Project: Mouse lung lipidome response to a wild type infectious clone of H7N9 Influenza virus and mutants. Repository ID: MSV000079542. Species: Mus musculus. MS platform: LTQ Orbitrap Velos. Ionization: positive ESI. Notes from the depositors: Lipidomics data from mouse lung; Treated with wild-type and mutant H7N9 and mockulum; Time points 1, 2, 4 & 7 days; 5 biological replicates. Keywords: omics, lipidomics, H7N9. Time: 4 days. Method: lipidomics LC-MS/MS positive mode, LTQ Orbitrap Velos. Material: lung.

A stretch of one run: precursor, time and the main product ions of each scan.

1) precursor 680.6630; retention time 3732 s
309.210 5
381.368 7
383.401 14
396.334 10
398.470 7
407.312 18
409.413 8
568.277 4
575.666 21
577.550 9
599.567 5
604.716 11
617.665 22
620.535 8
622.007 4
622.663 16
623.649 3
624.451 18
635.673 20
644.711 5
662.545 100
663.500 21

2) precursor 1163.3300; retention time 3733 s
281.075 14
282.031 10
341.069 7
342.004 5
343.101 4
355.065 20
356.144 13
357.048 9
429.121 22
430.178 22
431.202 15
432.078 5
503.228 10
504.226 6
505.204 11
980.980 4
1054.895 4
1096.295 4
1113.202 19
1114.341 100
1128.368 46
1145.219 6

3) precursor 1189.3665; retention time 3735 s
281.021 32
281.994 27
283.157 14
325.004 20
341.012 45
342.149 18
355.033 99
356.092 34
357.022 41
371.134 27
372.193 19
373.200 14
429.166 100
430.084 64
431.046 41
445.170 17
503.207 30
504.207 13
505.285 17
1108.383 11
1113.432 89
1127.443 25

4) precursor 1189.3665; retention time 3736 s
266.993 10
267.946 9
281.002 23
282.136 8
324.959 9
340.996 38
342.000 13
355.087 73
356.067 46
371.017 8
429.132 100
430.163 34
446.182 13
503.166 37
504.179 24
578.164 10
809.386 8
1044.819 8
1112.359 41
1126.276 36
1128.979 6
1171.050 10

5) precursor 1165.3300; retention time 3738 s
281.202 7
341.042 6
355.125 17
356.042 10
357.144 20
358.031 13
359.029 7
429.190 14
430.146 22
431.111 18
432.121 9
433.013 11
504.117 14
505.133 14
506.957 8
580.079 5
587.441 5
1115.327 37
1116.276 100
1130.354 30
1146.957 11
1148.064 11

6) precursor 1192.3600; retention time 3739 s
282.110 39
341.032 34
343.102 36
355.120 85
356.070 92
357.127 76
429.117 48
430.135 100
431.110 97
432.148 50
433.174 37
507.202 36
806.709 31
812.047 25
1064.579 27
1103.960 21
1106.431 33
1114.434 34
1115.443 100
1129.387 54
1174.286 28
1174.942 39

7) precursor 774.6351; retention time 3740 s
184.006 100
184.991 2
390.268 6
633.620 86
634.361 5
650.609 5
714.821 2
731.554 16
756.692 8
774.639 10

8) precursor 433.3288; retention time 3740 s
98.984 100
109.101 2
149.023 44
208.952 11
210.949 18
363.021 2
424.801 2

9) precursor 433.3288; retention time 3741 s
85.102 25
99.085 17
127.089 57
141.058 62
149.015 19
208.938 4
210.937 7
275.098 100
289.124 92
293.141 29
307.204 21
319.046 5
320.943 38
322.009 4
322.974 30
345.145 5
375.337 3
377.227 3
414.433 3
415.390 21
416.273 6
424.951 12

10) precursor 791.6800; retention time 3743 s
184.022 100
184.990 22
185.996 7
606.689 8
649.633 3
650.668 9
747.564 4
748.628 7
772.656 5
773.750 9

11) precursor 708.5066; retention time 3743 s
184.072 46
185.076 11
186.077 6
439.203 4
495.264 72
551.326 100
607.388 55
663.450 9

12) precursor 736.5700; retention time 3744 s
124.999 3
184.072 100
185.076 25
186.077 11

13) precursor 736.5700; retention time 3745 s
184.024 100
185.025 29
186.002 11
595.746 2
612.651 6
673.737 2
691.544 10
718.672 4

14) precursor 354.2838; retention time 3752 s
103.097 100
175.108 69
337.269 28

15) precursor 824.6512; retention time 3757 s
184.025 53
184.852 2
640.726 3
641.675 4
644.737 2
682.880 2
683.693 100
684.575 2
764.716 54
765.687 43
781.748 3
805.800 2
806.762 5

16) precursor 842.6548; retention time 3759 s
184.006 100
184.976 4
630.617 3
655.649 5
656.681 8
657.652 56
659.009 2
701.702 2
757.601 15
782.124 2
782.831 6
783.716 10
784.728 9
812.919 2
823.966 4
824.832 11

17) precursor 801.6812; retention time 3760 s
183.989 100
185.027 3
519.485 2
537.434 2
544.559 2
545.467 5
563.457 2
577.629 3
578.606 3
660.656 26
741.651 3
758.642 3
782.943 4
783.780 23

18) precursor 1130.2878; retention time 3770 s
251.034 13
266.991 22
281.100 38
325.005 14
327.032 13
341.067 55
342.074 20
355.072 100
356.126 59
371.113 82
372.202 33
429.083 54
430.159 50
445.084 78
446.175 47
503.038 18
519.262 14
520.232 21
1028.948 15
1029.815 16
1085.767 19
1113.257 16

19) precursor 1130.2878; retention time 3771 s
248.978 7
250.925 14
266.929 32
281.015 33
324.943 20
341.024 45
355.050 100
371.094 92
415.120 8
429.094 71
445.125 90
503.221 19
519.182 21
972.536 8
973.795 4
1027.632 4
1028.668 44
1029.710 7
1084.649 33
1085.595 12
1112.115 6
1113.024 8

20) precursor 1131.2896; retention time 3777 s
266.971 30
281.054 31
282.060 20
325.041 25
341.029 50
343.068 33
355.194 100
356.088 71
357.110 54
371.161 68
372.132 59
373.130 32
374.100 18
429.158 51
430.164 24
431.152 47
432.173 18
445.102 39
446.233 49
447.229 57
448.171 24
520.177 19

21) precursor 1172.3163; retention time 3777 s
405.363 23
560.548 42
611.491 23
646.698 21
665.557 25
780.672 25
806.745 24
811.911 23
812.869 31
835.707 33
1026.660 62
1032.922 27
1099.245 41
1110.167 32
1113.959 28
1122.442 24
1127.412 35
1131.354 29
1143.251 21
1146.215 31
1154.991 89
1155.921 100

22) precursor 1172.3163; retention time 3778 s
609.493 20
654.965 18
732.493 14
787.779 14
832.789 24
837.896 31
838.997 18
840.923 19
853.977 15
865.948 14
869.025 15
987.039 13
1010.751 51
1087.611 14
1091.077 15
1112.625 36
1126.071 24
1126.970 100
1127.810 14
1144.857 17
1154.087 57
1155.130 16

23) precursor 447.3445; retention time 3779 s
99.095 16
141.073 72
148.974 6
289.069 100
307.181 32
430.945 5

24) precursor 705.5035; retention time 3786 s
184.073 11
327.077 34
453.217 77
454.222 3
579.358 100
580.364 4
705.498 68

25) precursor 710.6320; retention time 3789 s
311.370 4
325.374 3
409.356 7
410.362 12
411.374 12
437.435 7
438.409 24
439.421 22
549.539 5
575.624 3
576.611 14
577.572 34
609.502 4
647.684 6
664.849 17
665.558 100
666.392 2
692.658 6
693.685 17

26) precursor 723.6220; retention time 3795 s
184.102 11
185.089 7
360.362 6
364.377 18
365.290 8
439.383 10
577.670 9
599.591 100
608.811 12
625.576 45
649.510 11
660.746 17
663.522 8
664.493 18
665.625 17
667.618 28
668.309 5
678.586 27
680.592 6
705.036 9
705.705 44
706.640 36

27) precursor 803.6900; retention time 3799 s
184.023 100
185.008 23
185.970 8
661.665 3
662.678 35
678.617 2
679.675 4
743.595 4
744.692 7
759.538 12
760.569 15
784.707 11
785.768 28
803.697 15

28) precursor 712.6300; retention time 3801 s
266.304 4
269.112 5
294.326 5
411.374 9
412.390 8
413.395 5
425.396 99
426.434 100
439.449 5
479.521 4
566.664 11
578.522 4
579.667 9
588.743 10
607.543 6
614.553 5
649.572 9
666.706 4
667.562 16
676.795 4
694.650 30
695.638 8

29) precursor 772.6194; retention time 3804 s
184.060 84
197.003 14
364.249 10
367.382 9
378.283 35
381.446 8
383.355 9
390.341 22
392.391 26
395.388 14
406.328 35
434.519 7
631.679 100
687.644 18
712.651 58
713.591 61
714.715 7
727.655 19
729.665 22
753.851 12
754.765 49
755.786 10

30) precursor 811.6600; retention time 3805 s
184.035 20
392.317 3
393.312 2
420.366 3
627.718 5
628.622 5
670.718 13
750.737 6
751.729 78
752.652 100
753.492 3
793.751 7

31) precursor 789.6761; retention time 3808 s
183.986 100
184.975 17
186.100 4
605.651 3
606.599 25
650.606 8
666.735 3
667.737 4
709.444 2
748.579 3
772.755 2
773.699 4

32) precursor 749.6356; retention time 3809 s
124.999 3
146.981 7
184.072 100
185.076 20
186.077 8
453.218 12
579.357 29
626.582 32
705.497 45

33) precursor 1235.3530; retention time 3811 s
507.231 25
555.738 38
641.833 25
671.632 38
787.596 85
897.674 48
1048.919 42
1066.919 27
1084.400 31
1122.405 42
1159.000 38
1176.047 27
1176.989 32
1184.837 39
1186.466 25
1187.508 92
1193.411 36
1200.991 31
1201.637 55
1208.256 39
1218.164 100
1219.148 37

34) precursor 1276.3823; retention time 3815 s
562.663 23
600.579 28
635.863 28
800.088 22
934.811 55
942.810 29
968.839 26
969.907 33
995.929 36
1001.733 30
1048.237 31
1072.177 34
1108.196 36
1120.052 9
1158.009 11
1189.154 34
1202.413 38
1216.149 82
1218.223 100
1242.056 41
1244.010 39
1258.303 18

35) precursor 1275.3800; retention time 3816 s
416.196 36
715.406 31
729.545 29
745.601 24
831.732 32
848.068 25
854.152 42
968.803 39
969.825 30
1057.773 33
1084.068 31
1098.160 25
1161.596 28
1170.772 25
1187.429 35
1201.985 38
1203.498 49
1215.947 64
1226.994 25
1229.463 57
1257.364 100
1258.294 51

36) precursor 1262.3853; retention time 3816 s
281.116 63
324.939 49
341.299 24
349.211 28
355.249 100
356.008 36
415.296 38
429.160 79
430.204 47
446.303 23
503.162 35
504.257 23
556.364 21
659.540 25
964.066 34
989.957 28
1099.219 33
1185.082 26
1189.127 56
1200.203 72
1202.480 22
1245.227 28

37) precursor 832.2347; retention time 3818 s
147.065 2
149.044 36
167.055 8
184.072 16
221.083 44
225.042 21
239.094 24
266.998 5
281.050 37
285.008 33
299.061 49
326.965 3
341.016 18
344.975 12
355.069 100
359.027 29
400.983 10
415.035 23
418.994 6
429.087 5

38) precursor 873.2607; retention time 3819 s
183.943 30
577.879 8
588.353 13
599.503 52
601.572 8
616.493 9
617.734 7
687.762 34
688.736 9
731.818 22
732.820 12
754.016 13
810.962 11
812.788 18
813.723 100
814.677 56
815.560 11
827.892 21
829.585 29
830.661 14
854.883 70
855.900 38

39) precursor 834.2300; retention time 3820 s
149.044 60
167.055 13
184.072 51
221.083 55
222.084 14
225.042 27
239.094 24
281.050 43
282.050 15
283.047 14
285.008 32
299.060 52
300.061 21
301.058 21
341.016 17
355.068 100
356.069 51
357.066 69
359.027 27
361.024 17
415.035 14
417.033 18

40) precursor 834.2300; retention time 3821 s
221.028 6
266.957 13
268.919 6
281.004 26
281.969 13
282.976 13
340.977 6
342.975 4
355.047 100
356.041 59
357.035 72
429.072 9
430.098 7
431.082 13
503.105 12
504.108 11
505.058 18
579.123 7
649.632 5
774.597 6
775.653 5
817.145 7

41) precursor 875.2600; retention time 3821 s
184.069 3
463.233 2
575.501 3
601.607 8
690.646 2
733.703 94
734.711 51
735.508 3
751.774 8
815.502 6
830.031 2
831.679 100
832.624 48
856.750 6
857.835 5

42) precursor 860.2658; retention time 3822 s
207.941 21
355.054 17
474.330 13
503.084 11
653.664 30
674.672 61
675.684 70
709.365 16
747.432 13
772.707 49
773.584 32
799.469 13
800.540 43
801.599 60
803.424 95
804.371 100
815.411 14
816.790 23
817.813 15
823.888 11
841.928 44
842.794 26

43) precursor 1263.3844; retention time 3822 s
355.154 81
429.142 90
430.066 39
431.110 88
457.440 47
504.042 43
579.378 29
769.498 47
770.557 30
773.732 30
807.870 35
887.666 35
964.911 31
1043.226 44
1044.229 42
1112.566 49
1153.828 28
1180.481 38
1188.251 47
1203.113 31
1218.896 30
1247.150 100

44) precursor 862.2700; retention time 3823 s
207.919 12
355.140 8
589.653 8
590.568 8
606.660 7
655.490 10
676.676 11
677.693 44
678.704 17
679.556 9
721.664 7
764.782 8
774.793 14
775.664 28
802.715 100
803.619 70
805.422 13
816.396 11
817.630 9
819.733 8
843.894 16
844.868 20

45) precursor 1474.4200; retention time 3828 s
575.559 3
599.658 22
601.590 29
846.646 2
847.822 3
855.654 8
857.578 4
871.972 2
873.427 100
874.031 5
874.685 11
875.621 88
899.746 3
901.691 7
1243.663 2
1406.892 2
1417.925 3

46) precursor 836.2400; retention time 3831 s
146.981 14
149.044 6
184.072 6
207.997 3
221.083 5
223.080 3
225.042 3
281.050 3
283.047 3
285.009 3
299.061 4
301.057 4
355.069 5
356.069 5
357.066 10
358.066 4
359.061 3
361.024 3
652.598 100
653.603 23
776.589 31
777.593 8

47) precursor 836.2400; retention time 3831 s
281.074 3
282.056 2
283.076 3
355.111 10
356.118 10
357.107 15
358.090 6
359.114 4
505.170 2
651.640 2
652.709 5
653.707 2
776.726 100
777.663 37

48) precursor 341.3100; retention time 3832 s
81.109 16
95.119 32
97.123 30
109.080 20
111.113 17
123.024 17
125.115 6
137.062 15
151.183 5
153.129 5
249.229 13
265.330 5
267.225 55
281.194 27
285.296 100
295.225 8
299.259 11
305.148 9
323.216 28
324.303 10
324.988 15
325.968 5

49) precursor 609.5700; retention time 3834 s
137.148 12
138.033 7
151.173 7
152.173 3
165.214 7
166.213 3
180.212 4
249.275 19
250.308 13
251.275 4
267.275 100
268.244 96
269.245 18
324.379 5
325.393 7
327.366 5
341.376 4
355.251 4
552.644 3
553.573 9
591.616 21

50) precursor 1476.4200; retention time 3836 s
358.124 7
577.675 5
599.662 23
600.625 31
601.569 63
602.550 17
603.567 25
849.439 10
851.643 6
856.705 9
858.750 5
859.981 6
873.604 61
874.594 87
875.590 100
876.620 87
877.672 35
899.613 6
900.646 8
901.687 13
902.776 7
903.632 7

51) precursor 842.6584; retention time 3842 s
184.029 100
656.677 3
657.681 22
701.765 3
757.688 10
782.664 4
783.728 7
784.794 5
823.879 5
824.884 11

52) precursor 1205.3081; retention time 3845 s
281.150 40
340.919 39
372.336 53
408.680 51
445.327 38
447.111 70
669.925 36
797.682 34
821.576 31
849.774 34
856.542 81
893.843 41
931.781 51
967.068 43
1005.845 36
1046.210 37
1065.282 33
1116.265 58
1166.438 45
1175.536 42
1188.329 100
1189.185 55

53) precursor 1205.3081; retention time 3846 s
251.075 21
325.003 41
355.000 100
372.129 40
429.043 23
430.195 50
445.327 60
503.142 30
738.997 24
750.561 29
810.677 51
813.608 28
834.770 38
851.175 24
890.852 41
900.301 22
914.814 30
924.777 23
1082.058 46
1145.323 22
1186.801 75
1188.256 22

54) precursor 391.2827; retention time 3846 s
113.105 32
149.000 98
166.960 23
261.228 15
279.152 100
373.348 9

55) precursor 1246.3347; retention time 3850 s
437.228 17
725.360 20
741.036 30
819.641 28
841.419 25
858.961 18
866.710 22
921.921 20
957.038 25
963.964 18
985.043 30
990.738 20
1041.917 20
1053.501 44
1097.396 18
1100.817 23
1184.527 29
1187.283 42
1188.687 19
1203.345 18
1228.927 27
1229.782 100

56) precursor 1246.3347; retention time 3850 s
476.124 17
614.752 19
737.733 16
740.050 17
792.942 22
813.936 17
816.485 21
890.937 19
932.094 37
981.883 19
1004.185 33
1047.558 35
1065.014 32
1093.198 31
1131.299 29
1165.472 41
1172.203 19
1177.372 27
1187.204 25
1202.027 41
1212.304 17
1228.423 100

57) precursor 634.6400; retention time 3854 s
95.085 2
252.268 12
253.271 12
254.274 3
264.268 87
265.271 100
266.274 26
268.299 11
282.278 22
283.281 25
284.284 6
368.387 2
369.391 4
615.625 3
616.633 10
634.641 5

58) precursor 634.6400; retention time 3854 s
264.267 51
265.236 46
266.236 7
268.292 2
282.265 6
283.244 6
368.394 3
369.426 5
603.734 14
604.710 6
615.696 100
616.638 46
617.478 2

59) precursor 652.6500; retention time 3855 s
297.308 3
311.284 4
589.644 5
607.602 4
616.752 2
632.801 3
634.714 100
635.558 6

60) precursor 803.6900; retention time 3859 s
184.048 100
185.050 15
186.096 5
662.711 13
759.611 5
760.676 4
784.810 11
785.769 19

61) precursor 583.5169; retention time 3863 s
195.062 12
197.130 9
267.178 41
281.301 13
285.226 68
299.256 48
309.351 11
327.200 44
355.386 10
453.435 9
495.427 9
502.532 8
509.517 21
520.659 17
523.433 38
525.463 11
527.400 8
538.561 23
541.556 12
553.856 8
565.454 100
566.486 31

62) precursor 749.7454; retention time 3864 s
184.011 100
184.985 17
364.258 17
365.270 14
385.347 5
386.279 6
432.372 6
433.407 11
451.455 5
452.524 6
477.534 4
478.452 9
573.654 4
574.586 13
602.684 6
608.708 7
626.673 28
651.660 5
689.657 4
714.655 5
731.651 17
732.685 16

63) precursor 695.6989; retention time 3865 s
310.235 9
311.371 7
312.300 7
339.129 4
414.421 12
438.486 15
439.415 20
571.590 35
593.618 5
597.688 17
619.575 6
621.525 8
631.752 4
632.765 7
635.601 5
639.478 12
647.639 6
650.465 20
659.752 14
660.664 4
677.684 100
678.810 17
